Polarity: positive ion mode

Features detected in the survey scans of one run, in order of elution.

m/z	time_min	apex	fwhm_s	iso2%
143.959	6.72	1.4e1	4	-
139.993	6.74	1.5e1	4	-
137.992	6.74	7.1e0	6	-
186.964	6.77	4.8e1	8	-
100.510	6.77	1.6e1	18	-
171.990	6.77	1.3e1	4	-
112.524	6.77	7.5e0	4	-
102.022	6.81	1.5e1	4	-
156.966	6.81	9.9e0	4	-
169.982	6.82	1.8e1	8	-
201.012	6.85	1.1e1	4	-
110.018	6.86	2.4e1	3	-
112.018	6.88	4.5e1	21	-
171.999	6.89	1.8e1	12	-
112.516	6.89	8.1e0	4	-
111.986	6.92	3.0e1	27	-
102.094	6.93	1.7e1	20	-
599.315	6.94	1.1e1	4	-
130.005	6.94	9.1e0	5	-
143.962	6.95	1.2e1	5	-
126.962	6.95	8.1e0	7	-
117.935	6.95	7.1e0	6	-
117.965	6.97	8.1e0	6	-
186.961	6.98	4.3e1	10	-
241.890	6.98	1.5e1	4	-
110.518	6.99	8.1e0	6	-
156.970	7.01	1.3e1	16	-
154.996	7.02	3.1e1	5	-
158.007	7.04	2.3e1	14	-
112.964	7.04	1.2e1	5	-
186.964	7.07	4.3e1	7	-
114.974	7.07	1.3e1	3	-
110.020	7.08	2.8e1	37	-
145.939	7.09	1.3e1	6	-
113.019	7.09	9.1e0	5	-
351.218	7.11	4.2e1	8	-
177.131	7.11	1.2e1	4	-
528.161	7.12	2.4e1	4	-
102.095	7.12	1.8e1	4	-
235.175	7.13	1.2e1	4	-
133.102	7.14	1.0e1	4	-
159.121	7.14	1.0e1	4	-
112.519	7.15	8.1e0	17	-
710.376	7.16	2.5e1	8	-
159.969	7.16	1.6e1	5	-
276.206	7.17	3.4e1	2	-
241.889	7.17	1.4e1	5	-
154.995	7.18	2.6e1	16	-
143.958	7.18	1.4e1	11	-
257.190	7.19	1.1e1	6	-
156.987	7.19	1.0e1	5	-
711.375	7.20	2.0e1	3	-
117.960	7.20	1.3e1	5	-
145.928	7.20	1.5e1	4	-
195.142	7.21	4.6e1	6	-
383.161	7.21	2.9e1	8	-
102.090	7.21	1.0e1	6	-
169.981	7.26	1.7e1	9	-
158.007	7.26	1.5e1	4	-
184.988	7.26	1.6e1	4	-
112.020	7.27	3.3e1	5	-
182.990	7.27	2.5e1	15	-
102.094	7.27	1.7e1	10	-
115.969	7.28	1.9e1	4	-
127.968	7.30	7.1e0	3	-
130.010	7.31	1.1e1	4	-
137.980	7.33	7.9e0	2	-
158.004	7.37	1.4e1	4	-
208.946	7.37	7.1e0	4	-
111.985	7.38	3.0e1	6	-
100.510	7.38	2.6e1	12	-
115.969	7.39	2.3e1	7	-
102.017	7.39	9.4e0	8	-
201.013	7.41	1.3e1	4	-
112.522	7.42	9.1e0	2	-
186.960	7.42	5.4e1	36	-
111.522	7.43	1.1e1	5	-
139.986	7.44	1.5e1	4	-
112.019	7.45	4.1e1	4	-
114.973	7.45	1.6e1	15	-
201.008	7.47	1.2e1	5	-
165.132	7.48	2.6e1	8	-
126.966	7.48	1.0e1	3	-
157.042	7.48	7.1e0	4	-
169.984	7.48	1.6e1	5	-
102.095	7.48	1.1e1	3	-
185.986	7.48	7.1e0	5	-
156.969	7.49	1.1e1	3	-
102.012	7.49	1.0e1	2	-
213.149	7.53	1.9e1	4	-
115.964	7.53	1.5e1	3	-
307.090	7.53	6.1e1	10	-
714.409	7.53	5.6e1	4	-
267.068	7.53	2.0e1	3	-
111.982	7.53	2.0e1	3	-
353.231	7.54	5.9e1	4	-
177.129	7.54	1.9e1	4	-
366.157	7.55	5.0e1	10	-
135.120	7.55	1.6e1	7	-
102.094	7.56	2.0e1	6	-
145.935	7.57	1.4e1	5	-
185.984	7.57	8.1e0	8	-
348.282	7.58	7.1e0	6	-
115.969	7.59	2.1e1	8	-
266.062	7.59	5.5e1	8	-
100.018	7.59	7.1e0	5	-
159.118	7.61	2.1e1	7	-
171.997	7.61	1.6e1	10	-
117.941	7.61	1.2e1	5	-
177.131	7.62	1.5e1	2	-
213.155	7.62	1.1e1	2	-
111.985	7.63	2.2e1	5	-
238.070	7.64	5.8e1	11	-
385.172	7.64	5.0e1	6	-
715.407	7.64	2.9e1	5	-
482.243	7.64	2.2e1	8	-
598.327	7.64	5.1e1	4	-
599.331	7.64	4.1e1	3	-
149.134	7.64	3.3e1	4	-
133.103	7.64	2.1e1	5	-
112.960	7.64	2.0e1	18	-
367.156	7.65	1.5e1	7	-
197.157	7.66	3.6e1	11	-
169.983	7.66	1.5e1	4	-
271.082	7.68	2.0e1	4	-
162.140	7.70	1.3e1	3	-
105.073	7.70	1.1e1	4	-
130.970	7.70	5.9e1	6	-
130.009	7.70	7.1e0	7	-
154.996	7.71	2.1e1	7	-
241.884	7.72	1.2e1	3	-
156.976	7.72	1.1e1	5	-
117.961	7.72	1.1e1	4	-
111.523	7.72	1.1e1	4	-
139.992	7.73	2.1e1	4	-
115.967	7.74	2.0e1	8	-
180.149	7.74	1.8e1	4	-
140.996	7.74	1.5e1	3	-
137.132	7.74	1.3e1	3	-
269.091	7.75	3.9e1	5	-
111.987	7.75	2.8e1	6	-
162.136	7.75	1.1e1	6	-
201.015	7.75	1.1e1	5	-
171.999	7.75	1.1e1	3	-
158.004	7.76	1.7e1	6	-
114.970	7.80	1.3e1	7	-
169.982	7.81	1.7e1	9	-
130.966	7.81	5.5e1	3	-
145.929	7.81	1.2e1	4	-
185.986	7.83	7.1e0	3	-
159.964	7.84	1.6e1	6	-
117.966	7.84	8.3e0	5	-
186.961	7.85	6.0e1	23	-
111.983	7.85	1.8e1	6	-
102.098	7.86	1.2e1	6	-
130.009	7.87	9.1e0	7	-
639.242	7.89	2.6e1	5	-
130.009	7.89	9.1e0	7	-
567.326	7.90	5.1e1	3	-
128.952	7.90	4.7e1	5	-
159.966	7.90	1.6e1	5	-
301.258	7.91	3.3e1	7	-
154.999	7.91	2.1e1	5	-
639.253	7.92	2.3e1	7	-
139.988	7.92	1.9e1	8	-
111.521	7.92	1.6e1	10	-
532.325	7.92	9.1e0	4	-
147.965	7.94	8.7e0	4	-
112.959	7.95	1.8e1	4	-
113.015	7.97	7.1e0	5	-
169.983	7.97	1.9e1	8	-
112.519	7.98	8.1e0	5	-
531.292	7.99	2.0e1	2	-
550.321	8.00	3.8e1	5	-
153.982	8.00	7.1e0	3	-
115.965	8.01	1.7e1	7	-
201.010	8.01	9.8e0	7	-
682.279	8.01	8.5e0	3	-
283.250	8.02	1.2e1	9	-
567.320	8.03	3.1e1	3	-
531.305	8.03	2.0e1	3	-
143.962	8.06	1.5e1	2	-
144.987	8.07	7.1e0	5	-
147.968	8.07	7.1e0	5	-
158.005	8.08	1.9e1	10	-
156.967	8.08	1.6e1	5	-
139.988	8.10	2.3e1	5	-
115.969	8.10	2.0e1	7	-
140.996	8.10	1.0e1	8	-
185.986	8.10	9.1e0	6	-
155.001	8.12	2.2e1	2	-
159.969	8.12	1.7e1	5	-
117.959	8.12	9.1e0	5	-
149.026	8.12	8.1e0	6	-
102.090	8.13	1.6e1	8	-
110.020	8.16	3.3e1	34	-
147.968	8.16	9.1e0	2	-
186.962	8.18	5.0e1	8	-
145.937	8.18	1.4e1	6	-
114.973	8.19	1.2e1	9	-
